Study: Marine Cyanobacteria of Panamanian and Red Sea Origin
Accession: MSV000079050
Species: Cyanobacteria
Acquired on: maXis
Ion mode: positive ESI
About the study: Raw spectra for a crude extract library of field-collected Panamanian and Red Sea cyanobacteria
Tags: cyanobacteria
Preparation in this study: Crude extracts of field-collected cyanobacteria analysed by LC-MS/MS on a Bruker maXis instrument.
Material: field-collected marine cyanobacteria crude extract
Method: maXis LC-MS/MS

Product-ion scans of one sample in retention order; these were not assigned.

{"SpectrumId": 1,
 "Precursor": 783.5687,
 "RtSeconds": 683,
 "peaks": [[171.003,1],[184.074,4],[189.018,2],[279.155,1],[281.174,4],[301.091,2],[301.140,12],[302.136,2],[311.254,1],[355.995,2],[391.282,49],[392.287,22],[392.699,1],[393.297,78],[394.300,13],[394.692,1],[395.306,2],[397.157,1],[397.284,1],[413.266,100],[413.974,1],[414.268,36],[415.271,8],[431.282,2],[567.327,2],[599.361,2],[601.440,1],[651.368,3],[653.368,1],[763.539,1],[766.508,2],[779.573,2],[780.469,2],[780.569,5],[781.502,6],[781.917,3]]}

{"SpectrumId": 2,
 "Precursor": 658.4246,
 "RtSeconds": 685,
 "peaks": [[117.068,12],[153.130,8],[154.983,11],[177.128,11],[195.094,10],[231.064,10],[235.207,19],[246.150,17],[247.148,11],[249.078,13],[251.079,39],[253.074,8],[253.215,26],[274.145,32],[285.061,12],[287.060,19],[288.060,14],[289.055,9],[292.153,28],[311.173,9],[353.203,13],[357.083,8],[359.072,8],[360.240,9],[361.067,12],[374.153,18],[426.257,9],[431.100,11],[443.332,9],[486.282,11],[487.292,11],[598.408,16],[599.416,9],[655.385,12],[655.460,13],[658.427,100]]}

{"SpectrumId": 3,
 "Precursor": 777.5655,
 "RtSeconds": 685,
 "peaks": [[146.116,2],[149.022,2],[163.109,2],[171.003,3],[180.090,2],[185.064,2],[189.014,3],[235.205,2],[263.942,2],[279.157,5],[301.142,10],[302.140,3],[310.244,1],[311.256,2],[314.192,2],[363.225,4],[369.301,2],[391.282,93],[392.283,24],[393.295,5],[409.302,2],[413.266,100],[414.268,21],[414.451,1],[415.268,2],[431.129,1],[454.282,1],[497.308,3],[563.440,2],[568.436,2],[599.436,2],[651.373,2],[718.518,1],[775.519,4],[775.590,3],[777.568,25]]}

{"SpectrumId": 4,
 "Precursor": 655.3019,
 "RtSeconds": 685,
 "peaks": [[117.072,20],[145.058,15],[150.127,20],[159.075,14],[219.139,21],[228.139,17],[231.074,21],[232.075,18],[233.067,15],[235.207,22],[246.146,39],[249.079,57],[251.077,28],[253.214,37],[256.129,29],[274.142,51],[281.223,17],[285.057,24],[287.052,24],[292.149,100],[293.150,15],[308.293,20],[353.212,17],[359.080,21],[374.152,27],[426.262,20],[434.169,15],[439.229,14],[464.303,16],[465.323,26],[486.282,28],[522.712,15],[546.313,18],[586.211,21],[598.416,47],[653.303,27]]}

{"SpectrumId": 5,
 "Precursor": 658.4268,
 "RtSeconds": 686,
 "peaks": [[145.060,4],[149.132,4],[150.127,4],[159.079,3],[201.124,6],[223.145,4],[228.139,18],[229.145,5],[231.073,4],[233.066,4],[246.150,11],[247.139,7],[249.086,5],[251.079,4],[256.134,5],[269.142,4],[274.144,12],[285.061,3],[287.053,6],[292.155,13],[293.154,9],[308.289,5],[359.074,5],[361.236,3],[374.158,8],[426.267,6],[427.273,4],[434.182,6],[486.285,8],[546.301,14],[546.339,7],[598.403,13],[599.411,6],[600.458,3],[655.467,3],[658.428,100]]}

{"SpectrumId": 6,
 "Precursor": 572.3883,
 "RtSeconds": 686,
 "peaks": [[80.038,5],[122.111,4],[123.133,4],[147.118,4],[169.106,3],[175.111,8],[177.083,3],[193.118,3],[202.122,7],[203.124,6],[220.131,8],[221.141,8],[223.152,4],[230.117,6],[231.079,4],[236.158,4],[248.127,6],[266.141,9],[267.144,3],[300.190,4],[313.275,4],[317.173,8],[348.063,4],[348.140,5],[381.256,4],[400.249,14],[401.249,4],[460.268,5],[476.354,5],[477.366,3],[513.390,3],[569.237,5],[569.432,4],[570.243,5],[570.441,6],[572.394,100]]}

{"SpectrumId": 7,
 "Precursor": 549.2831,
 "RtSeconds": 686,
 "peaks": [[66.069,7],[147.116,9],[202.120,10],[220.131,6],[230.117,5],[245.167,7],[248.127,10],[264.265,8],[266.143,24],[275.207,10],[290.915,7],[433.206,13],[435.249,16],[436.258,12],[447.221,14],[448.230,5],[449.226,5],[449.300,5],[459.233,5],[461.231,8],[462.240,4],[474.196,6],[489.256,4],[516.258,8],[518.261,6],[520.242,13],[521.288,28],[522.306,18],[523.297,7],[533.277,7],[534.533,5],[547.264,16],[547.368,5],[547.406,15],[547.478,9],[549.285,100]]}

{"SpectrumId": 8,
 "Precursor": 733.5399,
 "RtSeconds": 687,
 "peaks": [[157.102,6],[184.078,5],[201.095,5],[247.141,4],[344.252,6],[361.196,5],[365.134,4],[373.228,4],[391.286,8],[392.291,5],[394.292,4],[423.804,6],[520.512,4],[598.489,8],[599.501,5],[730.495,5],[731.486,14],[733.545,100]]}

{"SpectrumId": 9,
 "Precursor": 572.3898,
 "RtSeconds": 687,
 "peaks": [[119.084,2],[145.106,2],[151.069,2],[162.137,2],[174.130,4],[175.114,7],[202.122,7],[203.128,4],[220.135,4],[230.118,3],[248.129,13],[249.131,3],[253.109,2],[266.140,5],[276.177,3],[288.121,13],[289.129,3],[317.170,3],[348.136,3],[391.278,2],[400.245,10],[460.265,7],[477.364,2],[478.377,2],[483.164,2],[512.368,6],[513.375,3],[534.261,2],[541.236,2],[543.230,2],[544.235,2],[569.233,10],[569.432,2],[570.234,11],[570.438,3],[572.392,100]]}

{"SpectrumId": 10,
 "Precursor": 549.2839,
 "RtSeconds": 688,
 "peaks": [[147.045,5],[157.101,4],[174.124,6],[202.124,26],[203.122,6],[220.128,8],[230.118,7],[248.127,31],[249.130,10],[266.140,33],[267.125,4],[268.152,4],[277.215,5],[278.282,4],[312.304,5],[337.277,4],[378.258,15],[386.192,4],[407.213,4],[433.197,7],[435.253,8],[436.252,4],[447.218,10],[460.228,6],[474.697,6],[500.037,6],[520.244,10],[521.239,6],[521.289,8],[522.279,4],[534.267,7],[534.528,7],[535.524,5],[546.404,4],[547.267,9],[549.284,100]]}

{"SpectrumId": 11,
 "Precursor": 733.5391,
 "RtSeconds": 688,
 "peaks": [[169.179,6],[184.064,4],[205.109,6],[306.203,4],[391.276,9],[393.291,4],[434.213,6],[628.420,7],[716.521,6],[730.554,7],[731.485,10],[731.729,4],[733.543,100]]}

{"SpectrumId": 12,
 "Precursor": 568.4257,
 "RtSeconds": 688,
 "peaks": [[133.100,25],[159.119,18],[174.128,16],[175.112,49],[193.121,17],[199.147,18],[202.124,69],[220.134,18],[230.118,39],[248.126,100],[249.132,18],[266.139,67],[267.142,18],[277.181,16],[288.115,25],[317.170,24],[378.265,27],[400.246,64],[445.189,17],[460.267,38],[461.235,18],[461.273,27],[467.163,25],[469.213,36],[476.367,46],[477.365,34],[481.176,39],[482.191,24],[512.368,32],[540.196,25],[541.232,49],[542.246,21],[543.235,33],[565.283,23],[566.283,19],[568.427,68]]}

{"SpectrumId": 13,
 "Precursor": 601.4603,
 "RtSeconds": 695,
 "peaks": [[172.118,6],[183.113,8],[185.103,6],[189.137,7],[207.203,5],[235.219,6],[247.996,8],[264.270,5],[276.160,8],[313.263,8],[328.117,7],[381.337,7],[445.331,5],[561.295,9],[581.479,5],[582.519,5],[583.387,13],[584.432,5],[598.624,8],[599.252,6],[599.317,5],[599.416,41],[599.475,13],[599.629,10],[601.466,100]]}

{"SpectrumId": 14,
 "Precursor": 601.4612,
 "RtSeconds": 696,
 "peaks": [[147.042,4],[149.093,7],[185.143,7],[243.207,4],[245.114,5],[258.156,4],[276.174,5],[279.133,5],[313.274,7],[325.124,7],[561.286,9],[562.287,4],[563.284,5],[598.259,10],[598.423,6],[598.496,5],[599.264,14],[599.356,6],[599.415,27],[601.464,100]]}

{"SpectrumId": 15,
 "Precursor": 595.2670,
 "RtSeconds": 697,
 "peaks": [[117.089,7],[134.106,7],[163.139,7],[181.194,8],[182.077,5],[183.108,7],[199.201,9],[206.092,10],[221.233,7],[236.204,7],[255.090,5],[272.265,6],[289.141,5],[311.301,8],[312.208,5],[325.118,17],[326.116,7],[344.144,7],[361.103,15],[377.089,5],[461.428,6],[523.315,8],[524.351,5],[549.991,7],[559.292,41],[560.297,8],[561.291,8],[562.293,11],[563.279,5],[578.520,9],[579.482,11],[592.366,5],[592.424,8],[593.405,6],[593.466,6],[595.269,100]]}

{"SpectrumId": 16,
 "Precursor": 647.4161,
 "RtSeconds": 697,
 "peaks": [[174.096,8],[217.131,15],[235.134,30],[260.128,8],[261.103,8],[263.130,28],[281.144,7],[375.221,5],[415.229,13],[435.225,6],[451.388,8],[475.269,21],[561.270,12],[561.303,8],[562.291,5],[564.271,10],[565.262,6],[575.396,5],[577.279,5],[577.356,6],[578.289,31],[579.280,10],[587.395,12],[588.393,5],[610.384,5],[613.452,5],[633.310,10],[633.484,6],[644.409,8],[645.489,22],[647.412,100]]}

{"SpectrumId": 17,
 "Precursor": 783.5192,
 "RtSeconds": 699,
 "peaks": [[133.103,6],[146.116,16],[184.075,10],[201.034,10],[257.097,5],[281.108,9],[301.089,10],[313.213,7],[314.164,6],[315.101,19],[316.104,7],[329.155,7],[357.153,19],[358.163,13],[360.226,6],[373.099,9],[429.170,7],[433.328,8],[457.194,5],[479.334,6],[497.310,19],[555.307,6],[569.327,68],[570.335,21],[571.331,9],[583.328,5],[611.378,9],[616.879,5],[639.363,5],[641.375,7],[765.504,11],[779.445,5],[779.506,6],[780.435,5],[781.523,12],[783.522,100]]}

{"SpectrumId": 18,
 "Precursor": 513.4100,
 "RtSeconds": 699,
 "peaks": [[205.199,6],[510.595,4],[511.153,5],[511.277,4],[511.360,42],[513.412,100]]}

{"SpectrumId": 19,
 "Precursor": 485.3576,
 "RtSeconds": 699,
 "peaks": [[137.136,6],[139.074,5],[193.046,6],[213.071,14],[322.860,8],[331.250,9],[332.260,5],[349.279,7],[377.287,6],[411.384,7],[483.343,6],[483.384,14],[485.359,100]]}

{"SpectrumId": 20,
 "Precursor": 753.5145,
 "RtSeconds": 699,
 "peaks": [[229.180,53],[322.189,56],[362.261,62],[394.304,79],[462.334,53],[486.385,66],[489.385,42],[602.479,65],[620.486,63],[642.402,54],[669.393,37],[694.481,39],[710.391,59],[733.544,49],[749.462,36],[749.603,39],[750.458,36],[750.546,100],[751.499,88],[751.538,61]]}

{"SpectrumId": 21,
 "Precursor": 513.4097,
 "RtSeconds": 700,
 "peaks": [[133.103,2],[257.162,2],[389.355,2],[510.858,2],[511.252,2],[511.359,19],[511.433,2],[513.413,100]]}

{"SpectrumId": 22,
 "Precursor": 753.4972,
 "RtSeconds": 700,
 "peaks": [[156.029,3],[161.055,4],[244.190,4],[346.216,5],[364.285,3],[375.245,3],[486.351,3],[553.397,3],[592.480,4],[603.473,4],[620.477,4],[638.483,4],[696.519,4],[698.447,3],[709.500,4],[710.478,4],[711.393,3],[714.535,5],[717.518,3],[732.586,3],[750.512,3],[751.544,3],[753.492,100]]}

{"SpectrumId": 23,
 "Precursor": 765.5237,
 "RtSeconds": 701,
 "peaks": [[65.040,28],[172.057,28],[183.062,49],[184.075,21],[237.117,39],[265.106,88],[281.109,23],[283.116,60],[305.095,22],[311.262,34],[312.268,20],[337.102,19],[477.330,30],[495.292,82],[496.300,28],[510.252,19],[511.282,58],[512.303,38],[513.309,23],[591.518,19],[603.459,23],[604.467,37],[645.182,32],[645.429,19],[705.434,21],[761.496,25],[761.568,32],[762.600,31],[762.994,32],[763.467,61],[763.479,100],[763.674,27]]}

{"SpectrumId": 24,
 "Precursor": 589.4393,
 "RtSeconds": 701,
 "peaks": [[127.034,5],[134.062,7],[137.133,7],[301.174,9],[317.267,9],[334.233,5],[335.242,7],[337.161,6],[339.207,11],[463.299,7],[525.252,6],[569.518,7],[572.470,5],[586.388,5],[587.412,12],[587.490,7],[589.444,100]]}

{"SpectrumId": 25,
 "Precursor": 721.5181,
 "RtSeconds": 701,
 "peaks": [[189.131,5],[235.202,5],[243.120,4],[260.124,5],[274.205,5],[379.229,5],[439.334,5],[659.449,3],[663.491,5],[664.498,3],[685.448,3],[717.496,5],[717.547,5],[718.457,11],[718.544,6],[719.465,8],[719.574,9],[721.523,100]]}

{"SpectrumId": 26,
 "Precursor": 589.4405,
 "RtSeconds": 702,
 "peaks": [[132.906,7],[153.127,7],[156.074,13],[307.115,6],[332.229,10],[334.236,4],[367.141,5],[463.300,5],[572.425,5],[574.435,10],[586.408,5],[586.525,9],[587.405,19],[589.442,100]]}

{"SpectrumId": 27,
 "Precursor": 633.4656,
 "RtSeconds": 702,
 "peaks": [[109.099,5],[114.053,4],[118.049,8],[146.123,4],[155.067,4],[168.951,5],[190.131,4],[223.149,4],[243.121,4],[251.141,6],[263.106,4],[269.146,8],[297.234,3],[308.295,7],[310.236,7],[324.254,10],[350.169,5],[353.202,11],[360.228,4],[373.243,6],[381.280,4],[423.283,4],[507.316,4],[520.309,6],[561.293,4],[563.296,7],[577.455,14],[578.454,6],[600.425,6],[612.462,4],[614.498,4],[615.494,7],[616.505,4],[618.418,5],[631.433,13],[633.470,100]]}

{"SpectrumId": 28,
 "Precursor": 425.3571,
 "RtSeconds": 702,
 "peaks": [[188.975,5],[380.372,5],[385.343,5],[409.338,6],[423.194,5],[425.359,100]]}

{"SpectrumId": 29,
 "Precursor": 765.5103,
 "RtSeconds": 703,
 "peaks": [[99.043,2],[146.116,2],[161.081,2],[184.081,3],[209.078,2],[237.223,3],[241.084,2],[243.085,2],[261.112,2],[265.109,3],[267.127,2],[283.124,3],[293.210,3],[307.111,2],[312.262,2],[313.273,3],[349.228,2],[435.335,2],[477.323,3],[482.389,2],[495.293,29],[496.293,5],[497.306,5],[507.411,3],[511.295,7],[512.295,4],[513.291,2],[603.468,3],[604.267,2],[744.555,3],[761.590,2],[762.476,3],[762.529,3],[763.335,3],[763.485,10],[765.515,100]]}

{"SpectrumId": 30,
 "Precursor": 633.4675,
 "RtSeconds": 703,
 "peaks": [[100.042,5],[102.041,4],[110.064,5],[146.116,5],[148.123,6],[170.051,5],[223.150,9],[259.205,3],[282.274,5],[284.150,5],[308.297,7],[311.263,5],[408.157,3],[409.222,7],[475.321,6],[507.332,4],[562.274,4],[577.461,14],[578.466,7],[614.501,9],[630.417,6],[631.438,10],[633.470,100]]}

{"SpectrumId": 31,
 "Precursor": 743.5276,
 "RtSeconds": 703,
 "peaks": [[111.050,8],[135.115,10],[137.127,9],[147.119,8],[217.196,8],[219.206,9],[235.204,14],[237.222,11],[253.214,17],[265.251,10],[277.148,9],[309.129,8],[311.258,100],[312.260,24],[317.253,9],[327.254,64],[328.255,14],[380.316,37],[407.290,9],[453.282,13],[489.310,8],[491.352,9],[545.463,8],[551.368,10],[563.467,48],[564.472,16],[574.362,10],[599.494,11],[663.498,10],[685.477,13],[686.473,15],[689.531,13],[725.521,36],[726.532,19],[741.617,59],[743.524,20]]}

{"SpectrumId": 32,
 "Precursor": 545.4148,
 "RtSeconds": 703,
 "peaks": [[319.145,7],[334.159,4],[376.362,6],[419.280,7],[420.279,6],[526.481,7],[542.357,5],[542.446,4],[543.308,4],[543.398,14],[545.416,100]]}

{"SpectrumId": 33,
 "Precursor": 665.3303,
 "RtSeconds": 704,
 "peaks": [[97.072,7],[185.067,8],[219.127,7],[277.170,7],[289.179,8],[308.292,11],[422.245,9],[439.209,8],[459.220,7],[470.274,8],[472.228,10],[475.232,6],[498.326,7],[498.377,6],[503.245,19],[513.223,6],[531.231,8],[549.282,11],[559.276,43],[560.278,29],[561.284,11],[562.284,7],[563.340,10],[577.274,11],[578.279,14],[587.266,15],[588.276,6],[589.261,6],[594.287,5],[607.301,7],[609.406,9],[633.304,14],[634.316,10],[647.504,6],[663.458,14],[665.335,100]]}

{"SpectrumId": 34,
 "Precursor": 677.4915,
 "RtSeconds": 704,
 "peaks": [[113.132,3],[118.053,4],[121.071,4],[151.030,4],[174.075,4],[186.080,5],[191.071,5],[200.100,3],[205.087,3],[233.080,4],[237.073,7],[239.087,6],[240.098,3],[251.093,3],[251.135,3],[255.045,3],[279.087,4],[288.140,3],[297.094,3],[302.138,3],[305.164,5],[332.142,3],[376.235,3],[393.157,4],[418.124,3],[477.379,3],[505.279,3],[506.273,4],[562.346,5],[566.290,4],[567.318,4],[617.394,5],[674.469,4],[675.460,7],[675.762,3],[677.494,100]]}

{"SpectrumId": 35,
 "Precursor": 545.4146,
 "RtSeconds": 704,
 "peaks": [[155.073,4],[171.060,5],[201.128,4],[215.073,4],[293.134,5],[403.240,4],[419.271,4],[535.706,5],[543.392,3],[545.417,100]]}

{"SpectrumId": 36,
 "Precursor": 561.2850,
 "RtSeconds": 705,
 "peaks": [[165.165,13],[169.120,13],[217.133,9],[255.070,9],[421.246,9],[433.210,12],[434.243,16],[435.257,33],[436.259,17],[447.220,44],[448.225,10],[460.217,11],[461.239,18],[462.248,9],[473.227,13],[487.216,9],[489.256,17],[507.266,13],[508.271,11],[517.264,18],[518.263,9],[526.466,9],[532.318,13],[533.265,23],[534.256,25],[534.288,17],[535.277,43],[536.271,17],[536.300,19],[546.438,13],[549.250,13],[558.332,9],[558.434,21],[559.381,30],[559.460,16],[561.289,100]]}

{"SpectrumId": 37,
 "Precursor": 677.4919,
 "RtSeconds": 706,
 "peaks": [[159.078,5],[173.024,3],[175.072,2],[186.086,2],[190.101,2],[193.088,3],[207.071,3],[221.078,6],[233.082,5],[237.074,2],[237.111,3],[239.090,6],[240.088,2],[243.125,3],[249.115,4],[257.103,2],[258.100,3],[261.078,2],[279.084,8],[281.089,2],[289.140,5],[297.095,4],[313.271,2],[481.171,3],[530.373,3],[535.432,2],[577.443,4],[583.421,3],[617.403,3],[618.398,4],[673.541,2],[674.459,13],[674.531,5],[675.321,3],[675.459,7],[677.495,100]]}

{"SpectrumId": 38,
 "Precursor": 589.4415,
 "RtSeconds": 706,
 "peaks": [[120.086,3],[131.083,3],[135.051,4],[135.153,3],[136.114,3],[147.042,2],[149.057,3],[167.070,4],[171.065,3],[175.042,3],[175.110,3],[177.093,2],[181.053,3],[193.049,9],[199.094,4],[235.055,3],[240.900,3],[285.136,2],[313.269,3],[320.231,3],[383.205,4],[423.194,4],[439.257,4],[441.322,4],[461.235,4],[463.301,4],[479.265,6],[480.262,3],[481.280,3],[503.238,9],[504.260,3],[510.799,3],[535.318,5],[549.275,5],[587.419,5],[589.443,100]]}

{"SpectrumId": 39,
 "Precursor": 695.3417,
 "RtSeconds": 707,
 "peaks": [[120.093,7],[147.114,5],[265.070,8],[313.278,9],[328.257,7],[331.229,8],[367.081,7],[379.214,6],[414.237,7],[421.234,9],[446.377,6],[493.265,6],[494.257,15],[495.263,6],[521.291,13],[535.236,8],[549.275,5],[551.340,5],[565.291,9],[566.292,6],[575.266,12],[579.297,15],[580.305,8],[593.306,16],[594.322,42],[595.318,21],[596.317,8],[621.294,11],[622.311,10],[632.442,7],[676.642,5],[691.405,5],[691.498,7],[692.462,29],[693.477,30],[695.342,100]]}

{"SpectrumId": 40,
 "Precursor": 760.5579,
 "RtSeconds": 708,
 "peaks": [[184.074,33],[189.086,28],[219.094,31],[233.153,29],[235.203,40],[237.109,50],[253.216,60],[261.190,40],[283.111,32],[311.258,100],[313.277,46],[318.169,36],[327.251,45],[335.216,31],[363.233,38],[475.382,42],[495.301,73],[511.295,47],[521.343,26],[545.462,79],[563.479,33],[581.459,44],[593.274,68],[739.653,34],[743.543,26],[744.575,28],[745.692,35],[756.509,26],[757.581,30],[758.490,33],[758.590,44]]}
